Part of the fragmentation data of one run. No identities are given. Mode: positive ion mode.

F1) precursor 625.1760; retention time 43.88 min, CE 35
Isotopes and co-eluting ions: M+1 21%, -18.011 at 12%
strong (>30%): 301.193
medium (5-30%): 286.175 295.221 313.098 463.172 606.229 607.260
weak (<5%): 233.147 445.233 462.148 503.601 559.728 580.166 587.967

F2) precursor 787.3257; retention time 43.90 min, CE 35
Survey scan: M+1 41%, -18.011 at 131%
strong (>30%): 249.111 752.261 769.422 770.430
medium (5-30%): 242.224 250.182 411.128 412.015 459.390 626.583 634.464 709.413 755.172 758.992
weak (<5%): 233.817 397.174 607.345 613.079 623.546 652.221 733.425 772.850

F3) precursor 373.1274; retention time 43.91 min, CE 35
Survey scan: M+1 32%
strong (>30%): 332.036
medium (5-30%): 331.210 354.324 355.250
weak (<5%): 244.112 313.388 327.129 328.716 337.285 343.230 348.763 363.123 363.803 366.045

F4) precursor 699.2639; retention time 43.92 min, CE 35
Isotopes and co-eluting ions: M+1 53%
strong (>30%): 315.032 567.185 611.300 634.523 655.310 681.346
medium (5-30%): 273.243 309.249 402.267 489.438 501.463 507.167 523.289 552.875 578.057 584.965 613.449 660.751 667.107 678.040 680.620 690.568

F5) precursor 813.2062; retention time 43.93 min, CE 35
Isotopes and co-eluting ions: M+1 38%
strong (>30%): 271.146 519.209 645.258 651.286 663.262 681.150 794.749 795.375
medium (5-30%): 403.282 433.233 565.306 627.201 650.685
weak (<5%): 313.115 561.306 722.955 759.216 769.714 777.040 784.627 785.661 801.492

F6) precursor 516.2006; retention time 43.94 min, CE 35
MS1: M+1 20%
strong (>30%): 387.205
medium (5-30%): 370.160 441.249
weak (<5%): 284.268 352.162 369.236 497.544 498.331

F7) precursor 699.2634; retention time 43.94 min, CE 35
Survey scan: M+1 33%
strong (>30%): 611.351 655.250 680.780
medium (5-30%): 271.967 309.205 315.251 321.089 387.042 407.217 451.148 489.274 501.496 522.582 531.353 537.193 566.204 567.318 613.440 635.087 663.344 668.508 681.529

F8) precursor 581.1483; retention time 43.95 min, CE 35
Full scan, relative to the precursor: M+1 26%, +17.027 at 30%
strong (>30%): 287.087
medium (5-30%): 449.145
weak (<5%): 563.232

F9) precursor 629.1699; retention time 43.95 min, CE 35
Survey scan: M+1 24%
strong (>30%): 601.447 610.527 611.481
medium (5-30%): 316.081 339.308 345.209 448.548 453.527 466.660 499.550 546.316 555.211 556.058 557.617 563.885 567.914 585.294 593.243 595.263 612.513 619.196 619.849

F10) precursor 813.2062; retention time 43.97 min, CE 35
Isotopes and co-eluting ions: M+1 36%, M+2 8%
strong (>30%): 271.159 519.218 645.312 651.123 663.307 681.173 795.146
medium (5-30%): 313.312 403.175 433.300 537.384 565.163 627.239 777.251
weak (<5%): 561.067 591.265 666.565 698.945 707.718 753.499 759.357 769.311

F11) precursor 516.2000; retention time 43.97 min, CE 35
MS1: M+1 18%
strong (>30%): 387.164
medium (5-30%): 370.206 441.237
weak (<5%): 284.263 369.199 497.462 498.284

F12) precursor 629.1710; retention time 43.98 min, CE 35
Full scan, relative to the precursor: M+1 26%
strong (>30%): 249.001 513.229 525.394 555.113 610.417 611.240 619.367
medium (5-30%): 308.061 317.239 344.366 448.329 449.223 507.344 539.210 546.975 557.145 564.022 581.128 584.537 592.290 612.459 620.735

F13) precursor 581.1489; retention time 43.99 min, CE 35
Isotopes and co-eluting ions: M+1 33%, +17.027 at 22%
strong (>30%): 287.095
medium (5-30%): 449.141
weak (<5%): 271.058 448.522 562.341 563.327

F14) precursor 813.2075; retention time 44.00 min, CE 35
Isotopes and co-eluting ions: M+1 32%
strong (>30%): 271.120 519.172 651.264 663.249 681.187 795.131
medium (5-30%): 313.083 403.139 433.191 483.189 565.333 627.265 633.206 645.177 759.310 777.374
weak (<5%): 379.145 537.032 767.930 769.563

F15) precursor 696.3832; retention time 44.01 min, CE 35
strong (>30%): 650.201 659.174
medium (5-30%): 312.972 341.125 591.435 602.539 645.200 678.302 679.327 687.657
weak (<5%): 240.148 317.331 368.379 371.366 454.196 499.513 526.486 538.190 574.590 593.758 641.387 677.372

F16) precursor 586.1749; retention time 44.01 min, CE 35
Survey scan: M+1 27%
strong (>30%): 567.336 568.224
medium (5-30%): 233.730 271.270 273.183 303.209 319.287 330.216 362.101 366.350 406.393 409.344 415.168 423.294 438.156 439.110 456.361 457.281 496.023 541.094 542.276 576.650

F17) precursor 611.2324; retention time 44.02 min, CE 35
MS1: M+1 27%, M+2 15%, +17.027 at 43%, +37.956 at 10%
strong (>30%): 317.080 327.251 430.221 479.157 567.366 574.740 592.634 593.314
medium (5-30%): 249.154 271.244 272.025 289.169 333.067 334.927 417.348 425.186 431.213 480.921 525.682 545.521 549.261 589.726

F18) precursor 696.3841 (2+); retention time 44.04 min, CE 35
strong (>30%): 650.194 659.162 1075.597
medium (5-30%): 317.369 341.083 591.460 593.786 640.162 645.185 678.350 679.429 687.756 801.646 818.492 863.564 938.635 939.767 946.639 947.740 1051.753 1076.734 1203.797

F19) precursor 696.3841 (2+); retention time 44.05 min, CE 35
strong (>30%): 650.265 659.219
medium (5-30%): 240.198 313.022 341.165 591.335 602.392 645.201 660.190 678.351 679.449 687.798 801.548 818.653 819.576 938.702 939.766 946.557 947.551 1075.653 1076.579 1203.786

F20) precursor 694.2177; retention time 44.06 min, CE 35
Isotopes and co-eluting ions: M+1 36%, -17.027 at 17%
strong (>30%): 443.243 461.114 479.112 675.256 676.341
medium (5-30%): 205.131 212.940 230.878 247.114 273.085 289.226 321.048 339.127 357.110 375.029 393.147 419.173 425.118 497.023 643.285 657.525 661.387

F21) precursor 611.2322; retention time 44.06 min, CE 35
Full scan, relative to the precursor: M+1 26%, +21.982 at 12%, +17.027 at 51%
strong (>30%): 317.122 592.296 593.282
medium (5-30%): 271.092 272.117 344.333 345.066 362.192 369.296 434.135 435.289 448.115 449.229 481.549 508.612 521.464 529.820 545.414 556.536 567.045 579.712 580.472

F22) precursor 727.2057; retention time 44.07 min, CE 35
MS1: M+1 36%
strong (>30%): 271.098 272.078 433.214 565.420 595.175 708.705
medium (5-30%): 273.227 313.188 522.437 550.333 551.312 564.721 574.729 580.495 594.223 641.393 651.422 682.243 683.284 690.133 691.178
weak (<5%): 540.852

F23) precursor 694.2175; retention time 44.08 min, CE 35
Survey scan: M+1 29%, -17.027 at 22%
strong (>30%): 247.132 443.168 461.027 479.147 675.323
medium (5-30%): 205.067 213.055 231.120 271.211 272.959 289.223 339.101 357.032 375.088 393.063 411.120 417.156 425.068 643.456 657.340 661.489 676.359

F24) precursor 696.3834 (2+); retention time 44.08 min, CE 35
strong (>30%): 650.201 659.185 1075.620
medium (5-30%): 313.165 341.119 454.078 591.416 602.687 645.199 678.237 679.375 687.765 801.633 818.498 938.663 939.690 946.618 947.651 1051.649 1076.709 1203.875
weak (<5%): 371.379

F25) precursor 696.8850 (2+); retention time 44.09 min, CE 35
strong (>30%): 650.206 659.213 1075.680
medium (5-30%): 313.022 341.088 591.382 645.007 645.668 651.108 660.232 679.454 687.820 801.661 818.495 819.586 938.579 939.631 946.555 947.645 1051.683 1076.772 1203.756

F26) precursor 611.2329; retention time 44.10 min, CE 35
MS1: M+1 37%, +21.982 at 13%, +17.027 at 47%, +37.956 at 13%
strong (>30%): 592.340 593.186 601.378
medium (5-30%): 317.170 334.847 356.098 425.013 434.287 435.157 453.364 467.104 477.840 479.133 482.334 537.764 538.757 545.311 560.241 565.049 566.313 574.770 599.083

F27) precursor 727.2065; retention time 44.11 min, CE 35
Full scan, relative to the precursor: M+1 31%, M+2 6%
strong (>30%): 271.165 272.196 433.263 565.265 595.233
medium (5-30%): 273.194 301.076 403.465 457.272 549.240 550.180 551.308 579.414 593.326 594.290 652.601 682.402 683.433 690.395 691.392 708.292 709.283

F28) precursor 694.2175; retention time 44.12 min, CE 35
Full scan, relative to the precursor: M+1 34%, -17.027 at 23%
strong (>30%): 289.076 443.133 461.263 479.007
medium (5-30%): 205.023 213.180 231.011 247.062 271.180 273.031 321.009 339.082 357.079 375.066 393.079 424.959 434.962 446.281 460.657 497.173 675.334 676.459

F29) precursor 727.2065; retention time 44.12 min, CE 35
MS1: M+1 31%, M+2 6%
strong (>30%): 271.239 433.158 565.292 595.101 710.495
medium (5-30%): 272.252 273.199 274.124 301.214 434.097 463.185 514.462 552.318 564.658 566.138 568.166 596.112 655.588 683.363 684.351 687.660 709.390

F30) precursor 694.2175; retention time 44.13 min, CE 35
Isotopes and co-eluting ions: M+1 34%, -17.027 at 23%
strong (>30%): 247.058 443.056 461.093 479.115
medium (5-30%): 205.050 213.073 231.047 248.162 249.034 271.187 273.059 289.156 339.108 357.065 393.199 419.156 425.032 444.036 462.221 478.473 480.090 676.461

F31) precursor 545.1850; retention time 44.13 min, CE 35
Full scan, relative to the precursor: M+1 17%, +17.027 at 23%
strong (>30%): 483.449 509.373 526.545 527.316
medium (5-30%): 260.888 277.192 345.241 369.293 382.333 406.462 407.137 416.211 457.367 471.908 484.650 485.413 498.956 500.273 501.428 528.413 535.568 536.477

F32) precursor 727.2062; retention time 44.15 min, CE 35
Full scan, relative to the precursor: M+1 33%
strong (>30%): 271.095 272.123 432.980 564.715 565.385 595.056 709.161
medium (5-30%): 435.156 463.210 530.345 551.281 566.492 589.768 596.242 599.409 631.650 652.196 683.001 683.705 684.535 691.087 710.363

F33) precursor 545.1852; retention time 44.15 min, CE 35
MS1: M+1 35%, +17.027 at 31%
strong (>30%): 483.314 509.546 526.334 527.321
medium (5-30%): 189.144 249.087 302.229 303.358 415.266 416.174 459.670 471.394 480.713 482.028 484.689 485.448 498.890 508.806 510.420 511.954 519.014 536.079

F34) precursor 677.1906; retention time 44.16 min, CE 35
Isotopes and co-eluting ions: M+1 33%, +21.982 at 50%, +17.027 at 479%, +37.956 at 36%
strong (>30%): 525.461 526.329 659.369
medium (5-30%): 303.166 341.196 401.055 507.427 508.381 514.359 515.373 523.392 527.356 528.413 546.067 546.763 548.695 587.639 602.028 640.401 648.416 658.387 668.630

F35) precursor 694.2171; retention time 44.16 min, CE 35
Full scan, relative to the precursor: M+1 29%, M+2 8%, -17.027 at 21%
strong (>30%): 247.149 443.040 461.042 478.992
medium (5-30%): 205.017 212.933 231.019 248.958 271.104 273.057 289.112 338.940 357.074 375.125 393.024 419.181 425.147 444.215 462.161 480.106 676.375 677.478

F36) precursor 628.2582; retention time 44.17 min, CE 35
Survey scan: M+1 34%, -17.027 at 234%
strong (>30%): 451.300 465.528 583.210 584.284 609.725 610.552
medium (5-30%): 308.052 326.343 407.286 423.487 447.312 452.356 479.505 498.124 498.912 521.889 539.874 564.422 566.591 597.299 616.074 617.682

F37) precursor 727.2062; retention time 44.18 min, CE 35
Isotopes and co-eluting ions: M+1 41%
strong (>30%): 272.305 433.370 566.066 596.034 662.252 683.346 684.600 710.331
medium (5-30%): 271.175 273.234 300.991 463.405 495.547 550.491 551.284 552.477 577.163 595.353 599.327 681.275 696.249 709.320

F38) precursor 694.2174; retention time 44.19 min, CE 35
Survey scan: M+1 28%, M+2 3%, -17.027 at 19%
strong (>30%): 247.085 289.046 338.954 393.111 443.165 461.126 479.048
medium (5-30%): 205.126 213.114 231.027 271.164 273.076 320.962 356.992 375.075 425.084 444.282 460.421 462.168 478.362 497.098 676.471

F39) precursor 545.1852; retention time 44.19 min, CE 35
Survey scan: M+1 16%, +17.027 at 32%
strong (>30%): 527.277
medium (5-30%): 207.021 249.005 302.298 313.165 383.398 398.290 407.203 413.118 424.056 471.740 481.039 482.925 483.532 485.413 499.190 509.351 513.212 523.491 526.317 528.129 536.271

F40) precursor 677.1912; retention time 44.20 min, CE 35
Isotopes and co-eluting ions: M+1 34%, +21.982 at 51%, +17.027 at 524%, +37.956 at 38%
strong (>30%): 303.303 507.255 508.302 525.363 526.431 546.147 658.445
medium (5-30%): 234.267 401.038 409.228 501.328 528.579 547.235 591.231 604.418 605.790 612.487 632.372 643.213 652.738 659.411 660.129

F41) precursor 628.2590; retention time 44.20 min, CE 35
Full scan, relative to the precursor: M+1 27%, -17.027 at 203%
strong (>30%): 407.282 451.186 489.990 583.291 584.183 591.963 609.405 610.392
medium (5-30%): 271.160 369.251 408.198 429.299 447.219 465.370 484.212 495.463 507.369 548.274 554.090 554.887 566.571 612.420

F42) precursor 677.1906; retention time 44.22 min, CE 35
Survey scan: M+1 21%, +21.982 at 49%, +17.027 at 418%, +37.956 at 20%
strong (>30%): 409.205 525.377 526.365 527.557 528.553 546.235 658.667
medium (5-30%): 234.295 235.218 303.192 363.396 393.421 467.373 507.086 508.312 544.692 556.379 633.293 640.599 650.594 659.469 668.401

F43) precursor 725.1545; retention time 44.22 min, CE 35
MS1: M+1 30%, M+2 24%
strong (>30%): 271.152 549.303
medium (5-30%): 593.211 681.266 689.184
weak (<5%): 433.049 565.202 575.316 707.236

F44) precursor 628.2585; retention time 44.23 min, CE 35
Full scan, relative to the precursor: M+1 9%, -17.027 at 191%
strong (>30%): 407.210 451.372 583.271 584.277 610.296
medium (5-30%): 308.294 375.104 447.374 463.307 465.441 495.487 538.776 539.388 554.735 558.582 565.063 566.021 576.002 579.474 606.134 609.496 611.562

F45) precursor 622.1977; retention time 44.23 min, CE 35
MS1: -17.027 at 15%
strong (>30%): 181.067 231.032 249.018 289.208 389.067 393.111 407.081 442.141 603.393
medium (5-30%): 188.980 205.045 247.074 271.083 273.188 392.404 410.893 437.057 475.313 560.319 578.363 604.335 605.274

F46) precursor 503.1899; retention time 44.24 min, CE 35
strong (>30%): 311.268 323.206 485.160
medium (5-30%): 186.992 341.233 356.111 371.122 431.337 449.214 458.852 466.687 491.570
weak (<5%): 161.036 259.140 291.243 429.727 456.977 459.480 467.569 478.446 493.497 494.873

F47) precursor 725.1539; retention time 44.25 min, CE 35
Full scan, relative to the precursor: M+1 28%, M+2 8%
strong (>30%): 271.102 549.189
medium (5-30%): 593.148 681.331 689.211
weak (<5%): 557.170 565.238 707.346

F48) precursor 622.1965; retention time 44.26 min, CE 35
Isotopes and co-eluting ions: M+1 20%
strong (>30%): 181.041 205.042 230.987 247.207 249.074 289.090 388.991 393.120 407.287 442.222 603.295 604.251
medium (5-30%): 213.034 271.169 285.107 392.474 406.656 411.206 446.147 557.167 577.379 605.415

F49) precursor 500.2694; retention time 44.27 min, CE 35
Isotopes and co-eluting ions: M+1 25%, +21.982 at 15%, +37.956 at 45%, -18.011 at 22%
strong (>30%): 188.919 482.301 483.382
medium (5-30%): 171.056 320.909 350.846 353.413 361.275 362.101 363.190 375.774 427.933 435.826 436.493 438.415 439.413 451.167 454.086 455.446 456.341 463.742 464.431

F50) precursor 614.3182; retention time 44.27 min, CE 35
strong (>30%): 438.196 484.930 548.943 576.139 578.335 596.407 597.462
medium (5-30%): 367.854 411.472 426.305 430.052 461.465 467.148 482.213 493.387 524.398 531.499 533.180 567.322 570.366 577.090 595.220

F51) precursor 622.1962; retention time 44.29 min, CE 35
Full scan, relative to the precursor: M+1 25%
strong (>30%): 181.008 231.050 247.083 273.077 289.184 389.133 393.076 407.232 442.125 603.233 604.228
medium (5-30%): 205.126 213.179 225.253 260.834 302.918 306.978 424.724 429.164 445.947 547.847 577.133

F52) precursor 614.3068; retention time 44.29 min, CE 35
strong (>30%): 437.140 452.341 466.728 523.890 548.904 592.269 595.618 596.469 604.568 605.415
medium (5-30%): 269.294 273.208 363.417 459.558 484.770 497.180 530.785 532.199 569.301 576.357 578.491 597.466

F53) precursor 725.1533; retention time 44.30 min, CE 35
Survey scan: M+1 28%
strong (>30%): 271.152
medium (5-30%): 549.322 593.339 681.270 689.233 706.642
weak (<5%): 433.063 531.234 557.141 565.177 707.396

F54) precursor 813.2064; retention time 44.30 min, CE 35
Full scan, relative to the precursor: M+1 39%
strong (>30%): 271.070 519.178 651.157 663.298 664.266 681.180 795.292 796.322
medium (5-30%): 272.050 403.174 476.440 501.325 520.287 627.266 645.254 646.250 652.271 682.138 769.317 777.198 778.512
weak (<5%): 684.536

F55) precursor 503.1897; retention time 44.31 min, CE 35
strong (>30%): 323.118 485.312
medium (5-30%): 160.960 175.085 291.198 311.142 341.019 371.274 428.115 429.833 465.879 467.240 471.365 478.895 484.538 493.596 494.234
weak (<5%): 279.191 355.823 431.271 455.050 486.358

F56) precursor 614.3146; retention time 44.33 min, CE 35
strong (>30%): 452.435 549.053 596.125 597.166
medium (5-30%): 303.313 428.105 436.483 438.308 444.512 451.178 460.166 467.420 484.844 492.659 532.799 539.963 540.627 547.949 569.908 578.444 584.055 604.742

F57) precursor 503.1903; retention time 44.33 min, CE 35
strong (>30%): 311.250 323.133 340.915 371.231 439.013 485.097
medium (5-30%): 160.859 174.997 179.017 217.049 291.050 297.239 349.312 417.044 429.267 431.319 445.125 459.174 467.480 471.007 494.193 496.206

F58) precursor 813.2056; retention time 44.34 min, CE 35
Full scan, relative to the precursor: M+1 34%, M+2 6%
strong (>30%): 271.125 272.160 519.166 651.164 652.148 663.196 664.251 681.203 795.282 796.184
medium (5-30%): 314.232 476.322 520.319 627.313 645.306 646.347 682.297 685.372 738.083 758.712 777.399 778.390

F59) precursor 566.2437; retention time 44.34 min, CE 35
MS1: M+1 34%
strong (>30%): 225.027
medium (5-30%): 169.064 184.085 193.038 210.989 271.173 272.086 333.184 433.271 434.223 435.284 436.280 445.406 547.941 548.648
weak (<5%): 351.060 387.270 450.358 490.293 522.698 530.829 556.849

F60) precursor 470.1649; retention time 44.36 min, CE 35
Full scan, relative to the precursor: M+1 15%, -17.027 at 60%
strong (>30%): 312.976 451.387 452.358
medium (5-30%): 169.013 202.974 221.279 283.135 289.151 290.313 295.073 303.180 319.309 341.153 364.313 405.967 426.263 433.175 433.955 453.076 454.176 455.253 461.111

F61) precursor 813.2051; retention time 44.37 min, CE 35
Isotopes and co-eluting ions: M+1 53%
strong (>30%): 271.170 519.182 520.217 651.219 652.240 663.183 681.210 795.173 796.284
medium (5-30%): 272.177 476.197 565.307 627.391 635.860 638.451 645.237 646.261 664.052 682.217 752.812 771.855 778.022

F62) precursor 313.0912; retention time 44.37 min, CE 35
strong (>30%): 150.971 295.183
medium (5-30%): 162.975 168.988
weak (<5%): 177.052

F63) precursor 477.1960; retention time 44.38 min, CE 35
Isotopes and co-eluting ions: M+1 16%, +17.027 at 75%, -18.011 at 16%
strong (>30%): 301.127 458.432 459.260
medium (5-30%): 228.986 233.145 251.318 308.161 314.094 315.074 333.141 337.130 391.134 405.301 424.397 429.307 431.074 440.770 441.405 447.101 449.427 460.436 468.212

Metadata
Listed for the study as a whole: Petroselinum crispum, blank sample
Acquired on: LTQ-FT (Thermo Fisher Scientific)
This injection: organism: Petroselinum crispum; cultivar: Paramount; treatment: cultivation shelf grown; tissue: root
Data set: LC-MS analysis of parsley
